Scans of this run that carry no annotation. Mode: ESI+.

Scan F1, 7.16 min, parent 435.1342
51.079 / 9, 60.048 / 9, 72.049 / 9
76.026 / 9, 78.989 / 18, 98.989 / 9
126.057 / 9, 130.052 / 9, 156.085 / 9
159.084 / 9, 162.028 / 18, 168.071 / 18
179.054 / 100, 187.080 / 9, 189.098 / 9
203.104 / 9, 205.088 / 9, 206.031 / 9
215.054 / 18, 231.107 / 9, 233.068 / 18
234.118 / 9, 244.174 / 9, 248.056 / 9
252.090 / 9, 264.125 / 9, 284.055 / 18
291.083 / 9, 308.102 / 37, 349.027 / 9
358.098 / 9, 359.307 / 9, 381.113 / 9
382.381 / 9, 394.038 / 18, 397.942 / 9

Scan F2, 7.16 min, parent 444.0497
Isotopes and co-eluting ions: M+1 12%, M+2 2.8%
72.082 / 2, 97.030 / 5, 129.105 / 1
135.035 / 3, 152.061 / 100

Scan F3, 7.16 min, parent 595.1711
44.055 / 4, 84.042 / 4, 97.031 / 7
129.109 / 4, 135.030 / 4, 152.061 / 100
177.042 / 4, 184.072 / 4, 211.033 / 4
213.106 / 4, 226.961 / 4, 231.051 / 4
235.020 / 4, 288.819 / 4, 310.105 / 4
315.057 / 4, 383.407 / 4, 396.307 / 4
417.126 / 4, 418.085 / 3, 419.805 / 3
422.681 / 3, 423.028 / 3, 423.427 / 3
425.810 / 3, 426.141 / 4, 432.921 / 3
445.109 / 7, 466.112 / 4, 492.147 / 4
497.229 / 7, 520.135 / 15, 550.136 / 4
577.160 / 4, 578.096 / 4, 586.302 / 4

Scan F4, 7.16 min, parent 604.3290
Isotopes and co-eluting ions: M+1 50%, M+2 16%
69.930 / 2, 70.067 / 2, 128.031 / 2
152.064 / 2, 153.024 / 2, 170.055 / 2
182.191 / 2, 201.150 / 2, 259.095 / 2
265.134 / 2, 299.137 / 2, 312.173 / 2
327.127 / 4, 328.137 / 4, 360.202 / 2
366.780 / 2, 401.224 / 2, 406.072 / 2
436.167 / 2, 437.818 / 2, 438.827 / 2
439.434 / 2, 445.082 / 2, 450.721 / 2
456.219 / 2, 483.947 / 2, 501.170 / 2
521.293 / 2, 560.305 / 4, 578.126 / 2
586.237 / 4, 587.279 / 2, 595.193 / 4
595.310 / 4, 602.360 / 2, 604.324 / 100

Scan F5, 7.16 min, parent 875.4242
86.076 / 16, 238.165 / 16, 248.142 / 31
255.156 / 16, 328.978 / 16, 528.172 / 16
550.156 / 16, 560.176 / 16, 575.291 / 16
586.006 / 16, 586.530 / 16, 604.113 / 16
604.317 / 100, 623.370 / 16, 630.612 / 13
633.700 / 13, 636.455 / 13, 639.043 / 13
641.343 / 13, 641.874 / 13, 642.045 / 13
644.244 / 13, 646.050 / 13, 649.319 / 13
649.631 / 13, 655.292 / 13, 655.781 / 16
657.618 / 13, 659.049 / 13, 660.685 / 13
664.121 / 16, 664.516 / 13, 705.725 / 16
738.046 / 16, 803.478 / 16, 859.858 / 16

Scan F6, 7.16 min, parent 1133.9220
86.096 / 18, 226.128 / 26, 272.173 / 100
273.173 / 26, 297.166 / 35, 364.072 / 9
371.164 / 18, 372.167 / 9, 380.183 / 9
389.194 / 18, 406.726 / 9, 431.209 / 9
470.241 / 66, 471.254 / 9, 488.251 / 48
489.258 / 18, 497.292 / 59, 498.295 / 26
499.309 / 18, 550.314 / 18, 568.335 / 84
569.323 / 26, 570.340 / 18, 684.410 / 18
699.389 / 18, 701.386 / 18, 812.494 / 26
824.435 / 18, 875.418 / 55, 1129.066 / 18
1131.480 / 26, 1131.669 / 18, 1131.783 / 18
1132.052 / 18, 1132.199 / 18, 1133.907 / 18

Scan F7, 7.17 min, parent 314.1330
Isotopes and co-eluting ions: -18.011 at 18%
45.034 / 30, 57.036 / 15, 66.096 / 15
84.046 / 75, 85.030 / 15, 86.035 / 30
95.055 / 15, 97.055 / 60, 100.099 / 15
112.049 / 15, 123.095 / 15, 130.055 / 60
134.054 / 15, 148.075 / 15, 152.004 / 15
154.093 / 15, 167.083 / 15, 171.994 / 30
175.075 / 15, 182.083 / 100, 193.862 / 15
194.119 / 13, 195.150 / 15, 198.791 / 13
199.082 / 13, 199.781 / 13, 206.029 / 13
206.899 / 13, 208.980 / 13, 209.102 / 13
212.108 / 30, 215.016 / 13, 240.112 / 30
250.123 / 15, 252.132 / 15, 268.188 / 15

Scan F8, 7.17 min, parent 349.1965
60.047 / 5, 70.067 / 5, 76.023 / 2
84.051 / 2, 97.031 / 10, 98.033 / 5
105.068 / 2, 113.075 / 2, 115.088 / 3
116.070 / 2, 119.035 / 2, 120.041 / 2
122.075 / 2, 126.057 / 2, 130.057 / 3
136.066 / 84, 137.069 / 100, 142.038 / 4
147.080 / 4, 149.074 / 2, 157.066 / 2
162.030 / 2, 170.029 / 4, 171.090 / 2
182.085 / 2, 187.061 / 2, 202.128 / 2
203.116 / 2, 209.104 / 2, 227.120 / 8
228.104 / 2, 232.155 / 2, 244.158 / 2
245.134 / 2, 262.165 / 10, 349.195 / 10

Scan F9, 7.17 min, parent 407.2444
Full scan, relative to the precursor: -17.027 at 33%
51.954 / 10, 67.029 / 10, 70.074 / 10
93.925 / 10, 95.062 / 10, 97.034 / 20
98.064 / 30, 115.086 / 10, 116.076 / 10
120.041 / 10, 123.057 / 10, 126.062 / 40
130.087 / 10, 136.067 / 40, 137.069 / 40
150.062 / 10, 164.077 / 10, 167.114 / 10
168.081 / 10, 170.033 / 10, 171.079 / 10
195.122 / 20, 213.135 / 100, 223.973 / 10
227.107 / 10, 232.150 / 10, 244.971 / 10
245.125 / 20, 249.106 / 10, 262.153 / 20
310.187 / 73, 327.130 / 10, 347.065 / 10
349.187 / 10, 371.825 / 10, 407.248 / 40

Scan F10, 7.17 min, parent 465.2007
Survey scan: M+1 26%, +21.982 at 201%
70.067 / 14, 74.059 / 14, 84.046 / 42
116.076 / 14, 118.094 / 14, 126.054 / 56
133.071 / 14, 138.060 / 28, 149.074 / 14
167.084 / 14, 168.070 / 28, 170.071 / 14
174.064 / 14, 177.040 / 14, 184.074 / 14
186.080 / 28, 192.043 / 14, 199.096 / 14
204.091 / 100, 213.127 / 28, 216.104 / 14
226.098 / 28, 227.071 / 70, 235.078 / 14
244.108 / 42, 245.079 / 14, 251.082 / 28
258.085 / 14, 260.153 / 14, 262.163 / 28
267.110 / 14, 285.126 / 28, 303.063 / 28
309.124 / 14, 310.204 / 28, 344.027 / 28

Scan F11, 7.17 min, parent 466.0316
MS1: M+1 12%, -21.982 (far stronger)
70.066 / 18, 98.053 / 18, 119.018 / 18
126.055 / 37, 127.067 / 37, 152.052 / 18
174.040 / 73, 184.072 / 18, 196.084 / 18
198.989 / 18, 200.933 / 100, 204.097 / 18
206.067 / 18, 216.995 / 55, 227.076 / 18
244.105 / 18, 245.110 / 37, 283.148 / 16
283.906 / 16, 285.122 / 16, 287.750 / 16
289.907 / 16, 291.037 / 16, 291.186 / 16
292.026 / 16, 295.342 / 16, 296.965 / 55
305.866 / 18, 311.133 / 18, 314.973 / 18
351.981 / 37, 353.285 / 18, 368.030 / 18
386.014 / 18, 393.272 / 18, 458.238 / 18

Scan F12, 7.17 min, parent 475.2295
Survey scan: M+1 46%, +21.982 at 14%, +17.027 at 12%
70.064 / 41, 71.068 / 12, 74.062 / 6
97.031 / 12, 100.088 / 6, 101.071 / 6
102.061 / 12, 112.088 / 6, 116.076 / 18
130.093 / 6, 149.129 / 6, 154.051 / 6
158.107 / 6, 170.059 / 12, 171.118 / 24
172.071 / 6, 175.119 / 18, 179.024 / 6
199.114 / 12, 209.070 / 6, 216.983 / 6
227.116 / 18, 231.051 / 6, 241.093 / 12
244.037 / 6, 247.085 / 6, 249.120 / 6
259.111 / 12, 269.135 / 12, 272.136 / 6
277.117 / 6, 304.172 / 29, 310.152 / 12
328.160 / 18, 374.170 / 24, 475.225 / 100

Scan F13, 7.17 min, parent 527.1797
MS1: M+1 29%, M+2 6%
70.068 / 1, 86.096 / 1, 213.094 / 1
220.114 / 1, 227.135 / 1, 230.123 / 4
286.997 / 1, 304.172 / 1, 305.011 / 4
311.200 / 1, 347.105 / 4, 358.181 / 1
365.132 / 2, 369.239 / 1, 369.698 / 1
374.167 / 1, 374.864 / 1, 380.833 / 1
381.198 / 1, 382.194 / 1, 387.230 / 1
389.144 / 1, 390.051 / 1, 392.776 / 1
394.041 / 1, 394.175 / 1, 396.240 / 1
412.149 / 1, 459.201 / 1, 467.123 / 1
475.228 / 2, 482.430 / 1, 509.177 / 1
510.192 / 2, 525.569 / 1, 527.181 / 100

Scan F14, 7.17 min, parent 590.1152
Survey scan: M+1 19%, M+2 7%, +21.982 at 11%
97.030 / 3, 152.062 / 100, 248.091 / 2
313.162 / 2, 317.154 / 2, 330.090 / 2
364.083 / 2, 443.080 / 4, 444.042 / 46
461.095 / 3, 527.175 / 7, 572.143 / 6
572.244 / 2, 573.129 / 2

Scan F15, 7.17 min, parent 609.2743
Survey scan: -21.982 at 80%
76.104 / 20, 127.064 / 20, 132.885 / 20
137.046 / 60, 138.060 / 40, 152.057 / 100
155.018 / 20, 179.054 / 60, 186.082 / 60
187.089 / 20, 204.099 / 40, 205.098 / 40
233.061 / 20, 242.083 / 20, 267.059 / 40
291.047 / 20, 308.102 / 80, 330.082 / 40
342.223 / 20, 348.064 / 20, 349.068 / 40
364.059 / 20, 386.017 / 20, 388.163 / 20
400.112 / 17, 402.819 / 20, 407.063 / 20
444.054 / 100, 461.098 / 20, 492.256 / 20
521.992 / 20, 541.066 / 20, 573.132 / 20
590.129 / 60, 590.358 / 20, 591.185 / 20

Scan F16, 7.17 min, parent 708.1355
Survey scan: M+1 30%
109.077 / 7, 136.067 / 28, 167.952 / 7
170.070 / 7, 204.093 / 7, 205.090 / 7
221.994 / 7, 232.084 / 28, 242.899 / 7
348.090 / 7, 359.030 / 7, 361.099 / 7
410.040 / 14, 413.188 / 14, 428.054 / 84
444.116 / 7, 448.049 / 7, 459.665 / 7
471.980 / 7, 494.222 / 7, 502.196 / 7
509.967 / 7, 524.069 / 100, 542.090 / 68
544.045 / 14, 548.798 / 7, 568.043 / 7
584.364 / 7, 586.040 / 21, 594.309 / 7
596.658 / 7, 609.278 / 14, 621.876 / 7
633.169 / 14, 646.239 / 7, 648.009 / 7

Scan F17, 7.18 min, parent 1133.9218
226.132 / 12, 272.164 / 86, 273.171 / 18
297.164 / 18, 371.175 / 12, 389.185 / 18
390.178 / 12, 426.251 / 12, 428.054 / 12
470.238 / 50, 471.247 / 18, 472.261 / 12
488.238 / 64, 489.248 / 18, 497.295 / 93
498.295 / 35, 524.072 / 12, 542.090 / 12
568.331 / 100, 569.333 / 37, 570.353 / 24
699.367 / 32, 700.374 / 18, 708.360 / 12
812.466 / 12, 824.443 / 12, 874.180 / 12
927.495 / 12, 929.473 / 12, 1131.192 / 18
1131.343 / 30, 1131.499 / 39, 1131.636 / 55
1131.768 / 24, 1131.929 / 18, 1133.935 / 24

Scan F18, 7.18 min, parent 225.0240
56.050 / 10, 70.067 / 10, 79.056 / 7
80.977 / 3, 82.072 / 3, 82.999 / 3
85.030 / 3, 88.024 / 23, 89.028 / 3
90.020 / 100, 94.067 / 3, 96.084 / 62
97.034 / 7, 98.097 / 3, 98.989 / 10
100.976 / 3, 102.063 / 3, 111.009 / 10
113.109 / 10, 122.103 / 3, 124.030 / 7
134.027 / 10, 135.028 / 7, 136.030 / 18
139.140 / 3, 151.128 / 3, 152.075 / 3
152.833 / 3, 152.953 / 3, 155.119 / 3
159.801 / 3, 164.111 / 3, 165.146 / 3
166.179 / 3, 168.194 / 3, 170.125 / 3

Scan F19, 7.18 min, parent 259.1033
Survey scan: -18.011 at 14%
60.086 / 8, 61.089 / 8, 70.068 / 8
71.071 / 8, 72.074 / 8, 82.053 / 8
82.998 / 15, 84.046 / 23, 86.100 / 8
87.103 / 31, 88.019 / 15, 90.024 / 15
93.962 / 8, 96.087 / 8, 98.985 / 15
102.052 / 8, 104.110 / 68, 105.114 / 100
123.078 / 8, 125.002 / 38, 126.005 / 38
136.023 / 8, 157.103 / 8, 164.131 / 8
166.067 / 8, 167.068 / 23, 168.121 / 8
170.095 / 7, 171.994 / 8, 173.065 / 7
178.089 / 15, 184.078 / 15, 185.084 / 31
213.092 / 8, 218.009 / 8, 259.102 / 15

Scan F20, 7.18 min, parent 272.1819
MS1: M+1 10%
44.051 / 6, 46.064 / 3, 60.057 / 12
67.045 / 3, 70.067 / 100, 71.060 / 3
72.081 / 14, 75.028 / 9, 95.060 / 6
98.060 / 9, 99.074 / 3, 104.108 / 3
111.059 / 3, 112.089 / 12, 115.091 / 9
116.074 / 27, 117.070 / 3, 123.058 / 3
125.004 / 3, 128.077 / 9, 130.098 / 3
140.082 / 12, 151.057 / 6, 153.069 / 9
157.121 / 3, 158.093 / 9, 169.063 / 6
175.125 / 45, 178.994 / 6, 195.122 / 9
196.099 / 12, 213.133 / 14, 236.146 / 6
238.130 / 6, 254.174 / 6, 255.154 / 14

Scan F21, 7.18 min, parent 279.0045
41.042 / 1, 57.071 / 16, 59.048 / 1
62.035 / 1, 70.063 / 2, 77.039 / 1
81.035 / 3, 84.047 / 2, 85.029 / 2
86.035 / 3, 91.044 / 1, 93.037 / 2
97.030 / 3, 98.033 / 2, 98.985 / 14
99.993 / 1, 114.060 / 1, 121.032 / 3
127.051 / 1, 128.045 / 3, 130.053 / 2
131.947 / 1, 134.062 / 1, 136.082 / 1
138.060 / 2, 145.961 / 8, 149.028 / 100
164.072 / 1, 167.039 / 1, 177.954 / 3
179.088 / 1, 180.069 / 1, 181.106 / 1
191.973 / 2, 201.052 / 16, 208.061 / 2

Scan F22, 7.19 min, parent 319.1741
56.050 / 8, 57.071 / 8, 70.069 / 8
84.082 / 74, 85.038 / 8, 88.040 / 8
98.061 / 12, 108.048 / 23, 109.035 / 12
122.067 / 8, 126.058 / 100, 127.051 / 12
129.106 / 48, 130.090 / 31, 138.060 / 20
139.094 / 4, 139.886 / 4, 141.000 / 12
141.112 / 4, 144.082 / 4, 145.069 / 8
147.114 / 20, 149.034 / 16, 150.060 / 55
168.069 / 70, 170.059 / 8, 179.086 / 8
186.133 / 12, 187.116 / 12, 196.111 / 12
201.058 / 8, 204.137 / 37, 206.027 / 58
248.038 / 30, 279.100 / 12, 284.071 / 16

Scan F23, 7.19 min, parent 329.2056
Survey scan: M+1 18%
60.057 / 11, 70.069 / 68, 98.986 / 100
99.097 / 8, 112.088 / 8, 113.073 / 8
114.110 / 8, 115.088 / 8, 116.074 / 11
126.057 / 8, 127.091 / 41, 130.095 / 4
140.092 / 8, 143.085 / 8, 150.059 / 8
152.092 / 11, 155.088 / 15, 155.952 / 4
157.105 / 4, 158.095 / 8, 169.112 / 8
175.125 / 45, 185.113 / 8, 197.110 / 8
204.147 / 8, 206.024 / 8, 210.097 / 8
215.126 / 15, 231.104 / 8, 255.160 / 8
272.180 / 8, 276.152 / 11, 293.185 / 8
311.190 / 8, 312.178 / 15, 329.207 / 27

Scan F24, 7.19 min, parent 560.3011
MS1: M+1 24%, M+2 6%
41.948 / 1, 70.067 / 2, 97.034 / 2
145.052 / 2, 157.110 / 1, 163.062 / 2
171.081 / 1, 175.127 / 1, 186.074 / 1
224.099 / 1, 227.118 / 1, 233.055 / 1
242.089 / 1, 268.098 / 1, 271.147 / 1
281.121 / 1, 298.988 / 1, 299.141 / 1
300.005 / 1, 325.124 / 1, 338.053 / 1
348.095 / 1, 349.095 / 1, 350.154 / 1
356.210 / 1, 363.201 / 1, 368.208 / 1
391.153 / 1, 397.984 / 1, 399.211 / 2
416.239 / 1, 500.289 / 1, 512.270 / 1
525.272 / 1, 543.261 / 2, 560.305 / 100

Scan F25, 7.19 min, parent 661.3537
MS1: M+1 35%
70.067 / 1, 115.947 / 1, 123.060 / 6
129.070 / 1, 136.071 / 4, 152.061 / 1
169.833 / 1, 187.867 / 1, 193.936 / 1
234.086 / 3, 247.101 / 3, 257.870 / 1
287.088 / 1, 298.986 / 1, 330.100 / 1
331.150 / 1, 343.134 / 3, 348.082 / 10
377.071 / 1, 399.216 / 1, 401.167 / 1
415.044 / 4, 425.056 / 3, 428.054 / 3
429.038 / 1, 456.234 / 3, 470.083 / 1
497.756 / 1, 539.073 / 1, 555.201 / 1
560.302 / 26, 600.939 / 1, 643.349 / 1
659.056 / 1, 659.309 / 1, 661.353 / 100

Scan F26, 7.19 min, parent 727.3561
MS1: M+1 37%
136.064 / 11, 205.094 / 22, 223.084 / 11
288.984 / 11, 302.153 / 11, 308.363 / 11
348.092 / 11, 359.163 / 11, 368.240 / 11
373.996 / 11, 426.216 / 44, 431.195 / 11
439.655 / 11, 447.748 / 11, 461.807 / 11
467.053 / 11, 504.308 / 11, 523.274 / 11
534.372 / 9, 534.482 / 9, 536.118 / 11
537.616 / 9, 538.646 / 9, 539.087 / 11
539.981 / 9, 541.252 / 9, 541.618 / 11
545.153 / 9, 546.250 / 9, 563.160 / 11
593.425 / 11, 597.454 / 11, 623.840 / 11
640.493 / 11, 643.160 / 11, 661.349 / 100

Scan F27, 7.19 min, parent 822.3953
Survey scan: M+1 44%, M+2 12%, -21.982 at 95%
75.924 / 3, 144.068 / 3, 302.070 / 5
304.974 / 3, 356.969 / 3, 426.207 / 3
476.921 / 3, 486.510 / 3, 498.267 / 3
544.366 / 5, 562.013 / 3, 563.016 / 5
567.551 / 3, 600.051 / 2, 601.884 / 2
606.800 / 2, 607.742 / 2, 612.105 / 2
616.173 / 2, 617.412 / 2, 620.250 / 2
621.346 / 2, 622.293 / 5, 622.629 / 2
624.121 / 2, 627.513 / 3, 692.353 / 3
727.363 / 8, 727.750 / 3, 743.500 / 3
784.623 / 3, 811.380 / 3, 813.840 / 3
819.358 / 3, 819.877 / 3, 822.386 / 100

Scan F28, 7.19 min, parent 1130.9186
70.070 / 8, 86.096 / 12, 226.124 / 16
272.173 / 61, 273.175 / 12, 288.139 / 8
297.161 / 12, 355.224 / 4, 360.160 / 4
371.172 / 16, 389.180 / 16, 428.808 / 8
460.265 / 8, 470.244 / 61, 471.250 / 16
488.254 / 67, 489.257 / 16, 497.301 / 100
498.304 / 16, 568.324 / 87, 569.333 / 16
699.378 / 20, 700.385 / 8, 771.444 / 8
812.474 / 8, 822.245 / 8, 822.386 / 21
913.488 / 16, 914.499 / 8, 927.490 / 12
928.501 / 8, 1114.906 / 8, 1128.499 / 8
1128.631 / 8, 1128.782 / 12, 1130.917 / 16

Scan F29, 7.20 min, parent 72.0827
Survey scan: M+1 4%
40.922 / 17, 41.024 / 17, 42.035 / 100
43.925 / 17, 44.052 / 20, 46.023 / 17
51.069 / 17, 55.060 / 17, 55.426 / 17
55.847 / 17, 56.051 / 40, 56.496 / 17
57.041 / 17, 57.812 / 17, 58.243 / 17
59.766 / 17, 59.907 / 17, 62.895 / 17
63.014 / 17, 63.449 / 17, 63.669 / 17
63.785 / 17, 64.607 / 17, 65.539 / 17
66.172 / 17, 66.356 / 17, 67.114 / 17
68.517 / 17, 70.067 / 17

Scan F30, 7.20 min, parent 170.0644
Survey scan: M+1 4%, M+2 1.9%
42.034 / 3, 44.051 / 6, 56.050 / 3
57.058 / 2, 70.067 / 8, 72.083 / 100
81.047 / 1, 83.063 / 5, 96.070 / 3
97.079 / 1, 109.079 / 2, 124.091 / 8

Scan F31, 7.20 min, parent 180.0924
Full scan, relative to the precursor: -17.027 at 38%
44.052 / 2, 45.035 / 9, 56.053 / 4
56.965 / 17, 58.066 / 4, 58.984 / 2
60.045 / 4, 68.053 / 2, 70.068 / 34
72.081 / 100, 73.064 / 2, 78.985 / 2
81.053 / 2, 83.067 / 2, 84.082 / 2
85.031 / 2, 89.063 / 4, 91.002 / 2
92.055 / 2, 95.019 / 2, 96.072 / 7
97.081 / 4, 109.077 / 2, 110.063 / 2
112.082 / 2, 119.087 / 2, 121.089 / 2
123.842 / 2, 124.094 / 7, 125.980 / 2
126.093 / 2, 128.141 / 2, 134.101 / 2
135.099 / 2, 150.171 / 2, 162.090 / 2

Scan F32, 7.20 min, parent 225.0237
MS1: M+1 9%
44.052 / 3, 56.053 / 9, 57.054 / 3
62.963 / 3, 70.069 / 12, 72.082 / 3
74.061 / 3, 77.037 / 3, 79.052 / 3
80.046 / 3, 80.978 / 6, 82.072 / 3
83.000 / 6, 87.043 / 3, 88.025 / 28
89.030 / 6, 90.018 / 100, 92.020 / 3
94.067 / 6, 96.083 / 44, 97.026 / 3
98.989 / 15, 101.011 / 6, 102.064 / 3
104.927 / 3, 107.050 / 3, 111.093 / 3
112.054 / 3, 113.011 / 3, 122.097 / 6
123.082 / 3, 124.030 / 6, 136.030 / 29
139.129 / 6, 151.087 / 6, 208.183 / 9

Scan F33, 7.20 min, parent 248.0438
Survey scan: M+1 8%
42.033 / 2, 44.051 / 2, 57.058 / 1
70.067 / 4, 72.082 / 100, 82.034 / 1
84.082 / 2, 90.025 / 1, 96.083 / 2
97.034 / 3, 100.077 / 1, 115.044 / 1
136.066 / 7, 137.069 / 7, 149.071 / 2
150.059 / 2, 190.083 / 1, 231.079 / 1

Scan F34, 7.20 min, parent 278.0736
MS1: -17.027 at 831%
61.031 / 2, 69.037 / 6, 72.082 / 1
80.975 / 4, 85.031 / 31, 87.043 / 2
91.040 / 1, 97.029 / 14, 98.986 / 100
109.033 / 4, 115.046 / 1, 116.011 / 5
127.040 / 7, 145.055 / 5

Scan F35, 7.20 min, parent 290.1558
44.053 / 7, 60.058 / 13, 69.037 / 10
70.066 / 100, 72.081 / 69, 76.040 / 10
85.033 / 13, 97.029 / 10, 98.986 / 67
109.032 / 7, 112.091 / 7, 114.056 / 13
116.015 / 7, 123.069 / 3, 124.031 / 3
126.059 / 3, 127.044 / 3, 129.073 / 3
130.102 / 3, 131.054 / 3, 141.022 / 7
142.073 / 3, 144.037 / 3, 145.054 / 3
151.076 / 3, 152.087 / 3, 153.071 / 7
156.050 / 3, 158.107 / 7, 170.062 / 17
175.127 / 10, 187.061 / 13, 197.061 / 7
215.064 / 10, 217.089 / 7, 290.156 / 7

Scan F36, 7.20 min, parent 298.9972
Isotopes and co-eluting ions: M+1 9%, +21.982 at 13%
70.068 / 32, 72.082 / 32, 81.071 / 32
85.024 / 16, 118.925 / 32, 119.057 / 16
127.074 / 16, 130.074 / 16, 136.066 / 16
136.934 / 100, 137.068 / 32, 143.053 / 16
145.072 / 16, 167.135 / 32, 175.127 / 32
185.980 / 14, 186.172 / 14, 187.998 / 14
189.224 / 14, 191.794 / 14, 195.050 / 14
196.070 / 14, 196.956 / 16, 198.773 / 14
199.996 / 14, 201.019 / 14, 202.992 / 14
203.138 / 14, 205.160 / 14, 208.211 / 14
208.909 / 14, 211.798 / 14, 236.090 / 16
262.935 / 16, 281.248 / 16, 290.077 / 16

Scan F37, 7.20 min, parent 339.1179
72.082 / 71, 84.047 / 5, 85.046 / 2
109.077 / 6, 123.060 / 2, 127.074 / 2
130.052 / 3, 131.049 / 6, 136.036 / 2
136.949 / 2, 139.051 / 2, 141.070 / 2
145.964 / 5, 153.069 / 6, 154.081 / 5
155.084 / 72, 156.092 / 6, 158.957 / 3
167.070 / 2, 170.062 / 78, 176.967 / 2
177.950 / 2, 181.066 / 100, 182.074 / 12
183.996 / 2, 185.040 / 3, 191.961 / 2
193.028 / 2, 194.162 / 2, 199.078 / 2
238.092 / 3, 239.108 / 3, 247.050 / 5
256.102 / 29, 257.106 / 6, 322.086 / 3

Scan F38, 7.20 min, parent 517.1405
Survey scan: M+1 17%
72.083 / 6, 136.066 / 74, 155.081 / 2
170.061 / 28, 181.068 / 4, 182.076 / 2
257.102 / 2, 314.180 / 2, 348.087 / 100

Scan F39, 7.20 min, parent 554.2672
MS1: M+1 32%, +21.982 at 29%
65.035 / 3, 70.069 / 6, 112.057 / 3
116.078 / 6, 119.027 / 6, 126.057 / 10
129.110 / 3, 131.020 / 3, 136.064 / 21
167.088 / 3, 170.064 / 13, 172.059 / 6
185.165 / 3, 195.119 / 10, 196.033 / 3
213.129 / 52, 227.076 / 3, 233.046 / 3
239.029 / 3, 245.086 / 6, 248.158 / 3
310.190 / 100, 312.007 / 6, 313.232 / 3
324.132 / 6, 328.147 / 3, 337.314 / 3
342.153 / 3, 348.087 / 40, 349.087 / 3
363.070 / 3, 375.297 / 3, 385.041 / 3
385.159 / 6, 439.211 / 10, 554.271 / 13

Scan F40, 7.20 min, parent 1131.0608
86.102 / 7, 101.074 / 5, 201.096 / 5
226.130 / 7, 270.123 / 5, 271.115 / 7
272.171 / 100, 273.176 / 12, 297.166 / 12
310.185 / 12, 353.156 / 7, 371.170 / 18
372.170 / 5, 389.180 / 12, 470.254 / 62
471.248 / 14, 488.245 / 60, 489.258 / 17
497.289 / 69, 498.302 / 12, 499.312 / 5
556.301 / 5, 568.338 / 92, 569.331 / 30
570.337 / 7, 699.386 / 15, 700.382 / 7
812.454 / 5, 813.448 / 5, 913.514 / 7
927.530 / 9, 1128.505 / 7, 1128.656 / 7
1128.774 / 7, 1128.920 / 7, 1131.065 / 25

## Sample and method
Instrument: ABI Sciex 6600 TripleTOF
Run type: pooled QC
Sample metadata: material: Breast cancer cells; treatment: quality control; sample source: MCF-7 cell; chromatography: Reversed phase; ACQUITY UPLC BEH Amide (100 x 2.1mm,1.7um)
Dataset: Untargeted metabolomic profile in control and YEATS4 knockdown MCF-7 cells
Accession: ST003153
